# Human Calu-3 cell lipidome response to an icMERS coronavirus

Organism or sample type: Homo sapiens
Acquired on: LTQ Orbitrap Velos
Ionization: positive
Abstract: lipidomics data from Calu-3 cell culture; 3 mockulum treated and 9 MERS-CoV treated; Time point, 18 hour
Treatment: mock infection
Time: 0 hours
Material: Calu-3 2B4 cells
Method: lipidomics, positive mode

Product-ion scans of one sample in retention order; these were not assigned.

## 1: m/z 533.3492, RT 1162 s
{193.1399, 477} {276.9903, 325} {313.1823, 816} {413.3659, 350} {473.4239, 593} {474.2913, 542} {477.3407, 454} {515.4476, 999} {516.4297, 470} {525.2033, 440}

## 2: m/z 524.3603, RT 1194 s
{167.9431, 20} {184.0163, 179} {185.0153, 72} {186.0222, 63} {463.2746, 117} {464.3890, 22} {504.4060, 33} {506.4357, 999} {507.5008, 33}

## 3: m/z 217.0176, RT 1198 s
{119.1223, 160} {155.1523, 247} {157.1266, 522} {158.0363, 102} {161.1715, 198} {173.2148, 458} {175.0467, 298} {176.0563, 160} {189.2248, 79} {199.1713, 999}

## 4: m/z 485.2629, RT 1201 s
{133.0394, 999} {146.9897, 272} {279.2039, 82} {333.2444, 148} {339.3745, 255} {351.1691, 476} {361.3672, 97} {383.4339, 130} {441.3269, 200} {467.4107, 256}

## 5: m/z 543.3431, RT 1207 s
{215.0413, 225} {283.2482, 190} {284.1924, 137} {467.3630, 37} {483.2159, 48} {485.2738, 999} {507.4437, 42} {525.5211, 118} {526.4531, 105} {534.9658, 150}

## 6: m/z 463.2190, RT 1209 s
{163.1958, 70} {197.0570, 119} {209.1643, 67} {305.1921, 72} {351.2519, 95} {378.2591, 78} {417.4007, 71} {427.3708, 71} {445.4220, 999} {446.3661, 615}

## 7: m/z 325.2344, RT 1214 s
{123.1299, 145} {137.0431, 70} {151.1682, 78} {163.0814, 56} {193.1273, 57} {205.1526, 71} {265.2608, 184} {289.2906, 206} {307.2277, 999} {308.2818, 113}

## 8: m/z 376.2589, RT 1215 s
{128.9533, 12} {293.1853, 20} {302.1855, 12} {320.1720, 14} {358.2502, 6} {376.2593, 999}

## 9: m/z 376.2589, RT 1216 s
{108.0757, 113} {235.1713, 223} {259.2385, 127} {293.3325, 168} {302.1666, 124} {317.1819, 212} {340.3654, 272} {345.1794, 561} {358.3008, 999} {359.2506, 473}

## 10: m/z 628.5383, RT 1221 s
{460.4121, 246} {583.5165, 999} {628.5380, 217}

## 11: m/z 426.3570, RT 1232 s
{247.1982, 148} {265.2388, 180} {269.2331, 160} {283.2093, 149} {297.2641, 107} {311.2524, 110} {367.3083, 625} {368.3755, 107} {381.2723, 999} {408.2591, 134}

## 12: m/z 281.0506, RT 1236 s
{97.0972, 65} {109.1232, 55} {166.1965, 53} {221.2291, 92} {223.1568, 51} {225.2474, 47} {245.2925, 208} {246.3082, 146} {263.1795, 999} {264.2416, 555}

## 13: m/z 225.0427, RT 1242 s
{81.0576, 56} {123.1397, 188} {124.1678, 88} {137.0905, 75} {153.1478, 56} {165.1639, 201} {183.0862, 109} {189.2424, 363} {207.1837, 999} {209.2413, 77}

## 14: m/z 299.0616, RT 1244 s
{201.1270, 434} {203.9925, 379} {235.1335, 390} {257.1894, 497} {281.3018, 999}

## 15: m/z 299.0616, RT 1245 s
{211.2169, 131} {221.0699, 130} {239.2433, 97} {240.2401, 209} {243.1799, 105} {253.2724, 211} {271.2725, 270} {281.2274, 999} {282.2223, 223} {283.0917, 243}

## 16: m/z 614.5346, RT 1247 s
{140.1169, 35} {415.4457, 28} {460.4793, 98} {475.4616, 263} {501.5037, 108} {502.4951, 999} {503.5766, 174} {596.5803, 32} {597.6060, 80} {599.7200, 36}

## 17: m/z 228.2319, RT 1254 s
{97.0303, 56} {109.0075, 128} {143.1810, 65} {143.9783, 148} {168.1280, 171} {175.1830, 378} {182.1934, 72} {193.1341, 417} {210.1328, 74} {211.1250, 999}

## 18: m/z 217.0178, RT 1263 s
{111.0827, 80} {115.0806, 92} {129.0060, 252} {130.1277, 123} {156.9887, 989} {161.1039, 334} {173.1605, 578} {181.2035, 124} {189.0830, 202} {199.1013, 999}

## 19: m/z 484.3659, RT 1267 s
{104.0430, 999} {105.0437, 502} {106.0931, 90} {184.0232, 49} {421.3462, 105} {424.3820, 67} {426.4598, 84} {439.4090, 99} {466.2181, 426} {467.3523, 355}

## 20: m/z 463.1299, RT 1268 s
{237.1254, 110} {255.2219, 115} {351.2370, 129} {403.3987, 90} {405.4041, 123} {419.2720, 87} {420.3829, 103} {444.5007, 331} {445.4440, 999} {446.2771, 543}

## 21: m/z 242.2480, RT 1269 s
{123.0524, 109} {152.1372, 93} {180.0849, 193} {183.1201, 157} {184.1021, 193} {200.0294, 200} {201.1429, 160} {207.2369, 124} {224.2615, 999} {225.2844, 250}

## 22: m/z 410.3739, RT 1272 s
{216.9937, 77} {327.2107, 29} {350.4230, 999} {351.2717, 31} {352.3842, 71} {366.1798, 35} {369.2138, 281} {375.2799, 24} {392.3487, 494} {393.3456, 72}

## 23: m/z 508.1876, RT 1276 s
{104.1066, 589} {116.0222, 150} {122.1247, 154} {155.0105, 619} {184.0729, 211} {216.1739, 179} {399.8165, 139} {423.2235, 999} {448.2880, 169} {487.7204, 137}

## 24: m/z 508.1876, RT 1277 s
{166.9495, 127} {223.1027, 144} {297.0438, 158} {371.2209, 191} {421.3473, 999} {423.3568, 338} {445.1944, 711} {448.4218, 149} {463.2263, 827} {490.4755, 338}

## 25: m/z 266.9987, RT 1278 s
{139.1308, 146} {151.1770, 102} {165.1497, 115} {169.0703, 261} {209.2552, 127} {211.1316, 92} {221.2258, 131} {231.2422, 197} {248.2908, 98} {249.2009, 999}

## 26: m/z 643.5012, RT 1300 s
{377.2534, 39} {378.2605, 13} {445.3158, 239} {475.3132, 38} {489.3791, 97} {501.3797, 21} {531.3760, 442} {557.4405, 121} {643.5016, 999}

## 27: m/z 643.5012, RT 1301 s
{377.3466, 23} {378.3135, 44} {445.3719, 184} {475.3163, 41} {482.4130, 38} {489.5089, 48} {501.5570, 47} {531.4406, 999} {557.5483, 145} {583.4016, 21}

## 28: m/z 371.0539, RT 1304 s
{116.9678, 165} {159.0151, 28} {195.0358, 999} {266.9987, 137} {268.9497, 77} {285.0093, 220} {310.9962, 69} {329.0073, 52} {353.0432, 27} {355.0697, 211}

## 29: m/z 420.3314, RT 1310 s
{171.0469, 513} {266.2428, 581} {401.6660, 24} {403.2369, 999}

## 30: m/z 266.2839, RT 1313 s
{123.0873, 279} {137.1179, 231} {157.0922, 189} {167.1431, 135} {169.1307, 289} {183.2036, 374} {207.1072, 113} {221.2386, 141} {230.2587, 94} {248.2066, 999}

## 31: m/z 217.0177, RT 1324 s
{95.1178, 49} {129.1373, 74} {143.0231, 72} {155.0907, 249} {157.1276, 979} {158.0149, 136} {161.1263, 236} {189.1906, 192} {199.2115, 999} {200.1403, 317}

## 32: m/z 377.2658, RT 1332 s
{89.0833, 275} {177.0768, 176} {195.0425, 818} {233.2105, 132} {251.0611, 565} {271.3008, 139} {275.2624, 207} {341.3330, 127} {345.2765, 230} {359.3472, 999}

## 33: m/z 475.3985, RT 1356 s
{209.2455, 45} {321.3876, 178} {322.3357, 28} {363.3288, 999} {364.3972, 109} {376.3949, 98} {419.3086, 135} {457.4470, 89} {460.4602, 137} {461.5417, 30}

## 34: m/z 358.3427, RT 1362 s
{105.9608, 341} {127.1690, 361} {242.0098, 312} {252.2373, 347} {258.8553, 316} {278.9962, 341} {312.3235, 378} {320.3777, 310} {330.1291, 322} {340.3582, 999}

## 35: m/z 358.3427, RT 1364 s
{156.1041, 118} {186.1175, 342} {240.1974, 180} {259.2284, 190} {270.1174, 162} {289.2047, 168} {303.2019, 157} {313.2106, 494} {340.3209, 999} {341.3119, 239}

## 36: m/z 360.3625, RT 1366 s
{178.1610, 121} {234.1243, 118} {268.2702, 999} {275.0469, 134} {300.2777, 252} {318.2587, 162} {333.1954, 103} {342.3082, 371} {343.3142, 809} {344.4141, 106}

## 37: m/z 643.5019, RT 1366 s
{140.1069, 206} {377.2532, 80} {378.2610, 202} {445.3157, 999} {475.3138, 295} {489.3778, 111} {490.3853, 98} {501.3796, 124} {531.3744, 270} {557.4406, 640}

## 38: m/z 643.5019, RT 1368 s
{378.3052, 198} {445.2370, 180} {475.3810, 194} {490.4828, 326} {501.4330, 100} {531.3882, 999} {556.6665, 71} {557.4763, 836} {587.5798, 200} {613.5476, 312}

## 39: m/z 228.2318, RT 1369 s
{128.1191, 217} {140.0823, 319} {168.0388, 350} {169.1025, 133} {170.0349, 175} {175.1060, 201} {186.2000, 533} {193.1451, 159} {210.2154, 999} {211.2096, 490}

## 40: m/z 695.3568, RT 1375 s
{433.2910, 405} {454.2297, 681} {521.3593, 397} {597.5954, 526} {610.4567, 767} {618.5496, 495} {635.3812, 511} {639.2766, 586} {659.8743, 454} {677.5211, 999}

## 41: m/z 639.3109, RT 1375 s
{393.0864, 22} {394.0896, 37} {395.0914, 32} {526.1835, 96} {527.1859, 193} {582.2455, 222} {583.2480, 999} {639.3110, 271}

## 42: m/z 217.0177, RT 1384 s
{115.0769, 156} {128.9303, 111} {137.0786, 83} {146.0790, 41} {151.0866, 55} {155.1555, 305} {156.0963, 40} {157.1159, 444} {199.1477, 999} {200.1145, 195}

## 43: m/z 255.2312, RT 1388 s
{171.1846, 59} {185.1674, 63} {195.1423, 287} {199.1135, 56} {213.1825, 55} {219.1380, 115} {223.2403, 96} {227.1950, 57} {237.1844, 999} {238.1905, 116}

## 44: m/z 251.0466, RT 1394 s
{59.0645, 72} {81.0920, 48} {123.1037, 38} {163.1152, 43} {175.1163, 184} {177.1911, 32} {191.1918, 231} {209.1247, 75} {233.2701, 999} {234.0817, 36}

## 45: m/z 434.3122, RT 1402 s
{98.9838, 273} {124.9999, 212} {128.9543, 46} {184.0732, 368} {210.9499, 44} {273.1472, 139} {280.2997, 999} {291.1623, 41} {375.3232, 46} {376.2598, 40}

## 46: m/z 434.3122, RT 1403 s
{280.3480, 454} {281.3148, 148} {291.2942, 155} {322.1308, 113} {348.6883, 109} {376.4587, 157} {398.4187, 92} {416.4557, 328} {417.3423, 999} {425.4951, 90}

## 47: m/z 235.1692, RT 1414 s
{123.0262, 154} {135.0540, 177} {151.0327, 120} {175.1853, 155} {177.0803, 229} {179.1093, 322} {193.1208, 528} {193.9893, 127} {217.1312, 999} {219.2167, 137}

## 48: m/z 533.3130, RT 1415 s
{279.1216, 99} {363.1721, 97} {392.3308, 96} {433.2817, 71} {473.3236, 227} {475.3741, 178} {487.5610, 67} {515.3843, 999} {516.5369, 154} {525.1429, 532}

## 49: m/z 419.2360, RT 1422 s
{116.9639, 376} {181.0669, 34} {193.0067, 196} {219.0889, 73} {221.0776, 500} {297.1526, 999} {323.1840, 27} {363.3182, 28} {374.3140, 36} {401.3412, 126}

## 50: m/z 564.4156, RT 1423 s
{424.3680, 28} {480.4513, 999} {481.5453, 159} {505.4090, 21} {508.4132, 399} {509.3717, 71} {546.4832, 73} {547.4903, 64}

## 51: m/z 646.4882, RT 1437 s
{429.4371, 39} {475.4133, 126} {492.4445, 42} {518.4362, 92} {526.3466, 150} {534.3985, 999} {535.4075, 37} {541.5605, 95} {599.6262, 166} {631.5752, 221}

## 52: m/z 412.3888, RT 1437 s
{130.0859, 169} {148.0972, 217} {159.9330, 110} {169.8075, 117} {225.8026, 105} {273.0291, 440} {301.1397, 364} {352.3206, 999} {392.9911, 114} {412.3893, 430}

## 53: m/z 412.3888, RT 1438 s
{216.9881, 80} {273.1366, 74} {349.2554, 63} {350.3743, 70} {352.3480, 999} {357.1701, 76} {376.4640, 60} {377.4615, 95} {394.3859, 891} {395.4335, 369}

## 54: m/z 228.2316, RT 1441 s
{84.9173, 101} {127.0750, 69} {128.0065, 100} {165.1329, 252} {168.1319, 228} {170.0823, 105} {175.0731, 253} {188.0709, 112} {210.1522, 732} {211.1591, 999}

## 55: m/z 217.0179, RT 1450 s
{88.8883, 154} {115.0326, 110} {123.0243, 90} {128.9878, 264} {155.1101, 434} {157.0800, 999} {158.0872, 305} {173.1598, 493} {175.1526, 260} {199.1133, 712}

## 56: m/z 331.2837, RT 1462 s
{98.9837, 999} {128.9535, 222} {149.0965, 265} {177.0906, 329} {183.7779, 180} {191.1077, 239} {313.2511, 299}

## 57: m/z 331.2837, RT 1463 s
{163.0647, 40} {191.2225, 106} {203.1717, 32} {233.2201, 42} {253.0448, 74} {255.1923, 29} {271.2526, 57} {274.1639, 29} {313.3185, 999} {314.2730, 281}

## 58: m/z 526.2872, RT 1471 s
{104.1066, 50} {167.9795, 210} {184.0733, 117} {185.0767, 33} {185.9904, 30} {186.0773, 30} {465.2343, 999} {483.2459, 44} {526.2869, 679}

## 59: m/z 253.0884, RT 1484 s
{111.1010, 80} {139.0956, 95} {193.0160, 369} {195.0698, 317} {196.1334, 74} {207.1393, 177} {211.0815, 307} {217.2754, 102} {235.1299, 999} {236.1337, 73}

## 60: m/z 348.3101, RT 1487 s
{135.0360, 853} {154.1702, 742} {164.9293, 948} {177.9418, 798} {191.1430, 661} {236.1710, 798} {243.8325, 831} {254.2599, 809} {281.7006, 842} {344.4164, 999}
